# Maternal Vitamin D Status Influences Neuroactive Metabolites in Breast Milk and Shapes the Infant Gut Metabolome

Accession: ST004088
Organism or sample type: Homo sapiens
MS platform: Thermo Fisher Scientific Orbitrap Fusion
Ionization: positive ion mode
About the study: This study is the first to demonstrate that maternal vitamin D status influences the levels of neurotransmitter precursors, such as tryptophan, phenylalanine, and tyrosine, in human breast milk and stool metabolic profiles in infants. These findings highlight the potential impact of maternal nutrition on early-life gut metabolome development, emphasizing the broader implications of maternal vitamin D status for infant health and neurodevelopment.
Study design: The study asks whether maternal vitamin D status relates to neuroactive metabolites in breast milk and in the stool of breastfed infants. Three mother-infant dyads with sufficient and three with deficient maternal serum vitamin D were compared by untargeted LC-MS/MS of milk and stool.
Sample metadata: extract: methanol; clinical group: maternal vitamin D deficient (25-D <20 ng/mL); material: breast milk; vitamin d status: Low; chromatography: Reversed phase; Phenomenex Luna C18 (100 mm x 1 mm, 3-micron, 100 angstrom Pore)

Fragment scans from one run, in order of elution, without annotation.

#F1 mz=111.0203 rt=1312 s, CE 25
69.045, 447;
72.937, 52;
87.004, 504;
88.004, 126;
90.948, 125;
96.009, 247;
97.009, 999;
99.014, 64;
100.011, 173;
106.015, 122;
111.020, 407

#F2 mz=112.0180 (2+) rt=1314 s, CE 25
88.004, 999;
88.503, 355;
89.002, 726;
97.009, 338;
98.007, 191;
99.512, 356;
100.510, 275;
115.964, 461;
116.972, 162;
117.959, 307;
133.975, 179;
135.970, 111;
150.935, 106;
202.078, 130

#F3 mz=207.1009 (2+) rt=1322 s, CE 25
84.960, 67;
115.964, 999;
116.972, 54;
133.975, 208;
138.980, 31;
142.975, 33;
148.087, 29;
156.991, 79;
165.113, 102;
165.991, 227;
173.540, 28;
173.547, 39;
184.001, 188;
202.078, 64

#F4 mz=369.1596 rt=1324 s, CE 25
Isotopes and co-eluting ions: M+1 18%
70.973, 120;
78.947, 131;
107.103, 132;
129.055, 140;
152.854, 111;
173.998, 181;
188.013, 238;
198.034, 140;
202.078, 303;
204.157, 125;
254.096, 999;
255.099, 117;
295.122, 152;
327.077, 263

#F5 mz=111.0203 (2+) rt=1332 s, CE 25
69.045, 324;
87.004, 498;
96.009, 318;
97.009, 999;
98.512, 564;
99.512, 349;
106.015, 326;
108.518, 601;
111.020, 435;
113.964, 386;
115.964, 511;
116.972, 157;
131.974, 317;
133.974, 295

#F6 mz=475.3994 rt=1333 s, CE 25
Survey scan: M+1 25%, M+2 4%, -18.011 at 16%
150.935, 78;
153.003, 302;
155.019, 274;
171.014, 999;
202.078, 156;
221.102, 134;
236.981, 55;
239.113, 299;
320.251, 64;
391.307, 184;
433.300, 77;
434.301, 122;
457.387, 75;
475.401, 380

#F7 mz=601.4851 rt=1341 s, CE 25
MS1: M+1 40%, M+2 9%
150.931, 43;
197.011, 54;
198.991, 46;
202.078, 93;
213.007, 99;
214.986, 110;
229.002, 362;
267.090, 58;
281.106, 69;
299.080, 46;
435.275, 40;
436.721, 38;
599.294, 43;
601.486, 999

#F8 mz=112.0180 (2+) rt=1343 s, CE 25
88.004, 999;
88.503, 270;
89.002, 532;
97.010, 338;
98.007, 206;
99.512, 340;
100.510, 201;
115.964, 450;
116.962, 89;
116.972, 120;
117.960, 225;
133.975, 126;
135.970, 112;
202.078, 125

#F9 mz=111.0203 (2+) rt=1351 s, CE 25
69.045, 313;
77.999, 234;
87.004, 516;
88.004, 999;
88.503, 133;
97.010, 226;
98.512, 206;
99.512, 400;
113.964, 383;
115.964, 476;
116.972, 116;
131.974, 159;
133.975, 180;
202.078, 81

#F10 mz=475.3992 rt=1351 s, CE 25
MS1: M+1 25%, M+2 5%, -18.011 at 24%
133.086, 64;
153.003, 284;
155.019, 171;
171.014, 999;
172.013, 66;
202.078, 117;
221.102, 137;
223.118, 69;
239.113, 237;
391.307, 146;
434.300, 96;
457.388, 63;
459.279, 78;
475.400, 405

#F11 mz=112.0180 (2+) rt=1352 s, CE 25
97.009, 999;
98.007, 585;
99.512, 516;
100.510, 230;
106.015, 290;
107.013, 247;
108.517, 695;
109.515, 590;
112.018, 335;
115.964, 428;
117.959, 451;
133.975, 327;
135.970, 212;
173.549, 250

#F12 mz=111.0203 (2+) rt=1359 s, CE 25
69.045, 362;
87.004, 550;
96.009, 257;
97.009, 999;
98.512, 506;
99.512, 374;
100.011, 221;
106.015, 241;
108.517, 695;
111.020, 356;
113.964, 406;
115.964, 447;
131.974, 376;
133.975, 242

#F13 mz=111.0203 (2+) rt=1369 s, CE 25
69.045, 441;
87.004, 526;
96.009, 263;
97.009, 999;
98.512, 537;
99.512, 373;
100.011, 243;
106.015, 256;
108.518, 707;
111.020, 477;
113.964, 489;
115.964, 553;
131.974, 319;
133.975, 235

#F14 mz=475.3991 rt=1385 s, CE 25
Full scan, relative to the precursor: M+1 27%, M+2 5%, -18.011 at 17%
155.019, 120;
171.014, 999;
172.013, 71;
194.030, 251;
202.078, 114;
229.001, 56;
239.113, 363;
262.129, 83;
377.684, 42;
391.307, 154;
407.302, 60;
433.297, 43;
434.301, 82;
475.400, 456

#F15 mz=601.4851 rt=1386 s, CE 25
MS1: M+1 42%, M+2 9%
150.932, 30;
197.011, 60;
198.991, 38;
202.078, 58;
213.006, 97;
214.986, 151;
229.001, 319;
230.001, 36;
267.090, 65;
281.104, 43;
283.085, 40;
297.100, 35;
299.080, 48;
601.486, 999

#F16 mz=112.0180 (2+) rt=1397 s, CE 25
88.004, 999;
88.503, 410;
89.002, 606;
97.009, 216;
98.007, 190;
99.512, 291;
100.011, 119;
100.510, 300;
115.964, 364;
116.972, 129;
117.959, 266;
133.975, 159;
135.970, 87;
202.078, 138

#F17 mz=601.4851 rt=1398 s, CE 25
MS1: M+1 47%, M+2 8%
197.012, 58;
202.078, 48;
213.006, 95;
214.986, 90;
229.001, 249;
230.001, 37;
232.996, 50;
236.023, 32;
247.012, 89;
252.018, 57;
267.090, 64;
281.106, 58;
283.085, 40;
601.486, 999

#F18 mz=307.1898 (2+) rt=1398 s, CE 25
87.242, 394;
138.026, 379;
150.933, 715;
150.940, 561;
171.014, 999;
173.542, 366;
202.078, 969;
220.906, 620;
239.113, 411;
246.826, 404;
316.924, 381;
432.669, 367;
461.061, 371;
461.097, 529

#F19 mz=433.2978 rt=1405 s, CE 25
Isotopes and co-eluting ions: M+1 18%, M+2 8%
150.931, 31;
150.937, 33;
197.012, 29;
202.078, 56;
213.007, 88;
214.986, 83;
229.001, 184;
230.001, 29;
267.089, 53;
281.105, 40;
283.085, 45;
299.080, 33;
393.297, 999;
433.298, 353

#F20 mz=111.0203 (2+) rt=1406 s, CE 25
69.045, 283;
77.999, 96;
87.004, 400;
88.004, 999;
88.503, 130;
97.009, 283;
98.512, 151;
99.512, 396;
113.964, 354;
115.964, 338;
116.972, 102;
131.974, 161;
133.975, 154;
202.078, 74

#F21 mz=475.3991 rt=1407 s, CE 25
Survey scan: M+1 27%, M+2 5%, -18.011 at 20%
150.936, 75;
153.003, 194;
155.019, 157;
171.014, 827;
202.078, 114;
221.103, 120;
223.119, 65;
239.113, 260;
391.306, 130;
433.299, 139;
434.301, 126;
457.390, 165;
459.281, 68;
475.401, 999

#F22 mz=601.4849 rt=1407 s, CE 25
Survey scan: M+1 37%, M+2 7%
197.012, 73;
198.991, 50;
202.078, 59;
213.006, 123;
214.986, 140;
229.001, 361;
232.997, 28;
247.013, 49;
267.090, 50;
281.105, 95;
283.085, 34;
297.101, 45;
299.080, 28;
601.485, 999

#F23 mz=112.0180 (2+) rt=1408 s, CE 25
79.498, 131;
88.004, 999;
88.503, 492;
89.002, 942;
97.010, 316;
98.007, 199;
99.512, 443;
100.011, 166;
100.510, 279;
115.964, 575;
117.959, 276;
133.975, 178;
135.970, 135;
202.078, 159

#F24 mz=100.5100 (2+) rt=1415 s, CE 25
55.054, 48;
60.044, 999;
83.086, 48

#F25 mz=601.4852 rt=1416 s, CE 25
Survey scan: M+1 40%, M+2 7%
197.012, 210;
202.078, 159;
213.007, 331;
214.986, 337;
229.001, 999;
232.996, 133;
236.022, 93;
238.002, 104;
247.012, 300;
252.018, 177;
267.090, 181;
281.106, 254;
283.085, 96;
297.101, 110

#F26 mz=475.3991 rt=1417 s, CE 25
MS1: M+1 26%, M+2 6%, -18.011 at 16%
153.003, 235;
155.019, 213;
171.014, 999;
172.014, 67;
202.078, 148;
221.103, 168;
223.118, 86;
239.113, 327;
391.307, 159;
433.298, 78;
434.302, 95;
435.298, 70;
457.390, 77;
475.400, 443

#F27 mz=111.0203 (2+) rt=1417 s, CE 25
69.045, 351;
77.999, 135;
87.004, 574;
88.004, 999;
88.503, 252;
97.010, 248;
98.512, 236;
99.512, 462;
113.964, 378;
115.964, 455;
116.972, 108;
131.974, 146;
133.975, 210;
202.078, 89

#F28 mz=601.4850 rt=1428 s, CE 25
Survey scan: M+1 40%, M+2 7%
197.012, 159;
198.991, 117;
202.078, 280;
213.007, 404;
214.007, 160;
214.986, 300;
215.986, 122;
229.002, 999;
230.002, 281;
230.981, 150;
247.012, 241;
281.106, 141;
282.107, 126;
283.086, 171

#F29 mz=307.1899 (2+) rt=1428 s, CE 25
106.510, 350;
106.779, 339;
116.154, 362;
150.939, 353;
159.366, 360;
171.014, 999;
173.545, 348;
202.078, 948;
206.705, 343;
209.625, 344;
260.735, 338;
276.503, 362;
311.903, 333;
534.099, 335

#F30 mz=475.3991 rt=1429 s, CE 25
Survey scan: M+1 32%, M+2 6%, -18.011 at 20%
133.086, 70;
155.019, 136;
171.014, 660;
194.030, 141;
202.078, 103;
223.118, 56;
229.001, 51;
239.113, 244;
262.129, 51;
391.306, 119;
433.300, 96;
434.301, 155;
457.390, 49;
475.401, 999
